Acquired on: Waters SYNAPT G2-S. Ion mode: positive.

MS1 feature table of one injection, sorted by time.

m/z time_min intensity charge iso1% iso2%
799.245 13.94 5.4e2 1 73 56
459.473 13.96 1.6e3 - - -
779.148 13.98 8.4e2 - - -
837.250 14.07 4.9e2 - - -
422.471 14.14 6.5e2 - - -
837.236 14.16 8.5e2 - - -
207.032 14.23 5.2e2 - - -
429.088 14.29 6.5e2 - - -
688.205 14.29 6.5e2 - - -
362.371 14.29 6.2e2 - - -
516.538 14.29 6.2e2 - - -
416.036 14.29 5.0e2 - - -
341.017 14.31 1.2e3 - - -
542.563 14.31 5.2e2 - - -
503.104 14.34 5.9e2 - - -
266.999 14.34 5.8e2 - - -
326.965 14.39 6.5e2 - - -
820.732 14.39 5.6e2 1 77 -
782.720 14.41 6.1e2 1 47 -
355.069 14.43 2.2e3 1 38 -
281.050 14.43 1.7e3 - - -
503.107 14.43 5.4e2 - - -
820.742 14.45 6.4e2 - - -
794.719 14.45 5.4e2 1 57 -
808.732 14.45 5.0e2 - - -
415.035 14.46 1.1e3 - - -
822.749 14.46 8.4e2 1 36 -
810.751 14.46 6.0e2 - - -
796.735 14.46 5.6e2 1 68 -
570.595 14.48 1.3e3 1 52 -
824.764 14.50 7.1e2 - - -
808.737 14.50 6.4e2 1 60 -
848.766 14.56 6.1e2 1 53 -
522.595 14.61 1.4e3 - - -
688.197 14.63 1.1e3 - - -
388.392 14.83 8.3e2 - - -
297.146 14.88 6.1e2 - - -
836.241 14.90 1.1e3 - - -
552.628 14.93 5.9e2 - - -
763.222 14.93 5.4e2 - - -
326.377 14.97 8.3e2 - - -
779.147 14.97 7.0e2 - - -
665.581 15.02 1.1e3 1 41 -
376.356 15.02 5.1e2 - - -
665.572 15.03 4.9e2 - - -
402.407 15.05 5.1e2 1 41 -
705.133 15.63 6.6e2 - - -
781.149 15.65 6.6e2 - - -
835.236 15.67 2.2e3 - - -
282.051 15.69 4.9e2 - - -
388.392 15.70 1.3e3 - - -
230.248 15.74 7.8e2 - - -
439.169 15.74 6.9e2 1 36 -
762.226 15.77 8.1e2 - - -
169.133 15.77 6.8e2 - - -
537.164 15.82 1.3e3 - - -
837.233 15.86 6.6e2 - - -
389.397 15.89 5.5e2 - - -
762.216 15.90 1.6e3 - - -
781.143 15.90 6.0e2 - - -
614.179 15.92 7.2e2 - - -
326.967 15.95 5.6e2 - - -
614.185 15.99 4.9e2 - - -
282.051 16.04 5.1e2 - - -
538.168 16.06 6.7e2 1 16 -
707.127 16.09 6.8e2 - - -
241.272 16.13 8.6e2 - - -
285.334 16.17 9.5e2 - - -
194.153 16.26 7.1e2 - - -
530.528 16.26 5.3e2 - - -
613.180 16.28 1.7e3 - - -
357.066 16.28 5.2e2 - - -
429.087 16.28 4.9e2 - - -
538.161 16.33 9.9e2 1 39 -
528.511 16.33 5.2e2 1 47 -
836.234 16.34 1.3e3 - - -
423.197 16.36 8.3e2 - - -
124.087 16.38 6.8e2 - - -
258.278 16.40 4.9e2 - - -
356.069 16.44 6.2e2 - - -
182.190 16.44 5.4e2 - - -
402.407 16.46 5.8e2 - - -
780.155 16.49 6.7e2 - - -
124.024 16.49 5.1e2 - - -
401.215 16.51 5.3e2 - - -
516.538 16.56 6.6e2 - - -
689.197 16.60 6.3e2 - - -
326.377 16.63 9.3e2 1 22 -
503.104 16.63 6.5e2 - - -
688.197 16.65 1.5e3 - - -
800.241 16.71 6.9e2 - - -
799.244 16.73 7.9e2 - - -
538.167 16.78 5.5e2 - - -
614.176 16.80 7.2e2 - - -
536.163 16.85 2.3e3 - - -
706.127 16.90 9.2e2 - - -
130.159 16.90 9.0e2 - - -
503.105 16.90 6.3e2 - - -
530.527 16.90 5.0e2 - - -
375.096 16.90 4.9e2 - - -
763.214 16.92 6.8e2 1 39 -
226.179 16.93 6.8e2 - - -
780.146 17.01 1.1e3 - - -
706.129 17.03 1.1e3 - - -
836.238 17.06 8.4e2 - - -
326.962 17.12 4.9e2 - - -
762.225 17.23 5.1e2 - - -
689.193 17.25 5.2e2 - - -
836.225 17.32 6.0e2 - - -
356.068 17.35 5.2e2 - - -
226.181 17.37 4.9e2 - - -
111.091 17.44 5.7e2 - - -
503.105 17.44 5.2e2 - - -
614.179 17.50 7.8e2 - - -
538.161 17.50 7.7e2 - - -
281.088 17.50 7.6e2 - - -
460.476 17.50 6.8e2 - - -
632.112 17.53 6.0e2 - - -
781.146 17.55 1.1e3 - - -
139.914 17.69 5.6e2 - - -
801.243 17.70 1.8e3 - - -
687.198 17.74 1.9e3 - - -
160.901 17.74 7.4e2 - - -
780.155 17.77 1.0e3 - - -
114.893 17.78 5.1e2 - - -
800.244 17.84 2.0e3 - - -
802.244 17.84 8.5e2 - - -
836.234 17.84 8.2e2 - - -
688.198 17.87 1.0e3 - - -
633.108 17.89 6.1e2 - - -
439.171 17.94 1.0e3 1 15 -
112.895 17.96 1.0e3 - - -
285.334 17.99 8.2e2 - - -
176.875 18.01 2.0e3 - - -
631.111 18.04 1.2e3 1 55 -
530.525 18.04 5.1e2 - - -
401.215 18.04 5.0e2 - - -
762.216 18.09 9.7e2 1 32 -
538.161 18.14 7.2e2 - - -
782.147 18.21 9.5e2 - - -
516.542 18.26 5.1e2 - - -
781.148 18.28 1.7e3 - - -
705.129 18.30 2.5e3 - - -
706.131 18.30 1.9e3 - - -
707.128 18.30 1.6e3 1 53 -
779.148 18.36 2.3e3 - - -
836.240 18.37 6.9e2 - - -
570.595 18.37 5.0e2 - - -
780.149 18.49 1.8e3 - - -
439.171 18.53 8.9e2 - - -
278.952 18.57 7.7e2 - - -
136.940 18.57 4.9e2 - - -
143.038 18.62 5.7e2 - - -
322.988 18.68 5.6e2 - - -
436.941 18.74 7.0e2 - - -
126.022 18.84 1.3e3 - - -
225.009 18.86 2.0e3 - - -
101.008 18.86 7.6e2 - - -
143.030 18.89 2.4e3 - - -
278.954 18.94 5.8e2 - - -
285.042 18.96 6.3e2 - - -
159.007 19.03 1.9e3 - - -
436.942 19.11 5.1e2 - - -
227.007 19.13 9.0e2 - - -
144.032 19.14 1.2e3 - - -
301.019 19.14 6.0e2 - - -
125.025 19.16 1.4e3 - - -
402.408 19.16 5.7e2 - - -
322.989 19.18 1.0e3 - - -
782.154 19.26 5.1e2 - - -
247.031 19.28 5.8e2 - - -
388.392 19.38 1.4e3 - - -
420.966 19.41 6.5e2 - - -
204.984 19.41 5.2e2 - - -
257.967 19.43 1.0e3 - - -
414.952 19.45 1.1e3 1 18 -
226.010 19.45 7.3e2 - - -
242.985 19.46 1.6e3 1 16 -
688.198 19.46 8.4e2 - - -
708.129 19.48 5.8e2 - - -
341.017 19.50 6.5e2 - - -
439.167 19.52 7.3e2 - - -
836.235 19.53 7.9e2 - - -
260.957 19.53 7.6e2 - - -
143.038 19.55 5.3e2 - - -
415.036 19.57 8.3e2 - - -
194.154 19.58 5.6e2 - - -
423.198 19.62 6.4e2 - - -
762.222 19.65 8.0e2 - - -
338.967 19.66 1.6e3 - - -
398.975 19.66 9.5e2 - - -
460.478 19.66 5.4e2 - - -
214.954 19.68 9.3e2 - - -
102.968 19.70 7.5e2 - - -
262.980 19.70 6.2e2 - - -
439.172 19.73 9.1e2 1 26 -
198.976 19.73 6.5e2 - - -
687.199 19.75 1.8e3 - - -
301.019 19.75 5.2e2 - - -
158.012 19.77 2.4e3 1 12 -
260.959 19.77 5.5e2 - - -
130.159 19.77 5.1e2 - - -
537.166 19.80 8.0e2 - - -
247.031 19.80 5.0e2 - - -
800.246 19.84 1.7e3 - - -
802.244 19.84 7.1e2 - - -
436.943 19.84 6.3e2 1 32 -
570.596 19.84 5.2e2 - - -
780.154 19.87 8.5e2 - - -
422.475 19.87 5.2e2 - - -
708.134 20.02 4.9e2 - - -
836.236 20.09 8.0e2 - - -
688.194 20.10 7.7e2 - - -
781.152 20.14 1.1e3 - - -
538.161 20.14 5.9e2 - - -
389.397 20.16 5.8e2 - - -
257.967 20.24 6.4e2 - - -
241.986 20.24 5.8e2 - - -
787.228 20.37 5.8e2 - - -
688.205 20.37 5.2e2 - - -
688.197 20.45 8.6e2 - - -
613.185 20.45 6.8e2 - - -
785.229 20.47 6.1e2 - - -
516.542 20.47 5.3e2 - - -
782.147 20.47 5.2e2 - - -
144.032 20.59 5.2e2 - - -
241.988 20.62 7.3e2 - - -
762.226 20.64 6.7e2 - - -
226.180 20.64 5.1e2 - - -
688.205 20.69 5.0e2 - - -
570.596 20.72 6.2e2 - - -
144.033 20.84 5.4e2 - - -
401.216 20.96 5.7e2 - - -
707.131 21.06 6.6e2 - - -
836.235 21.14 9.1e2 - - -
782.146 21.23 5.3e2 - - -
269.303 21.26 6.9e2 - - -
169.133 21.26 4.9e2 - - -
112.896 21.28 8.8e2 - - -
538.161 21.31 5.3e2 - - -
783.144 21.38 6.4e2 - - -
687.199 21.41 1.7e3 - - -
423.196 21.41 5.3e2 - - -
803.243 21.41 5.0e2 - - -
530.526 21.45 5.7e2 - - -
800.247 21.46 1.6e3 - - -
528.513 21.46 5.2e2 - - -
338.967 21.53 7.3e2 - - -
785.234 21.53 5.5e2 1 35 -
279.095 21.53 5.2e2 - - -
782.151 21.54 5.6e2 - - -
688.191 21.70 5.4e2 - - -
516.540 21.73 6.1e2 - - -
801.244 21.77 1.2e3 - - -
779.157 21.85 8.7e2 - - -
112.896 21.92 9.6e2 - - -
782.145 21.93 7.0e2 - - -
338.967 21.93 5.3e2 - - -
182.190 22.02 4.9e2 - - -
279.093 22.08 8.2e2 - - -
800.253 22.12 8.8e2 - - -
836.227 22.17 5.4e2 - - -
439.172 22.20 7.9e2 - - -
538.162 22.24 6.5e2 - - -
707.128 22.25 9.7e2 - - -
402.409 22.49 5.0e2 - - -
836.228 22.56 5.1e2 - - -
530.529 22.65 4.9e2 - - -
836.237 22.67 7.5e2 - - -
688.198 22.74 7.8e2 - - -
708.129 22.74 5.2e2 - - -
762.217 22.77 1.1e3 - - -
706.135 22.89 7.4e2 - - -
687.201 23.08 1.5e3 - - -
835.238 23.14 1.4e3 - - -
159.008 23.14 6.1e2 - - -
802.243 23.19 7.1e2 - - -
836.233 23.21 7.7e2 - - -
835.226 23.21 5.9e2 - - -
389.395 23.23 5.4e2 - - -
708.131 23.24 5.3e2 - - -
801.245 23.26 1.2e3 - - -
423.197 23.28 5.2e2 - - -
439.173 23.31 7.0e2 - - -
763.215 23.33 5.4e2 1 37 -
279.095 23.35 5.2e2 - - -
802.249 23.36 5.9e2 1 52 -
707.121 23.49 6.1e2 - - -
613.174 23.53 5.0e2 - - -
688.190 23.55 5.1e2 - - -
802.242 23.56 5.3e2 - - -
516.542 23.68 5.1e2 - - -
570.600 23.73 5.0e2 - - -
355.070 23.85 7.8e2 - - -
341.017 23.90 5.0e2 - - -
613.174 24.10 4.9e2 - - -
779.151 24.25 1.3e3 - - -
707.133 24.30 5.1e2 - - -
269.301 24.37 5.6e2 - - -
401.215 24.59 5.2e2 - - -
613.182 24.71 7.5e2 - - -
762.225 24.82 5.4e2 - - -
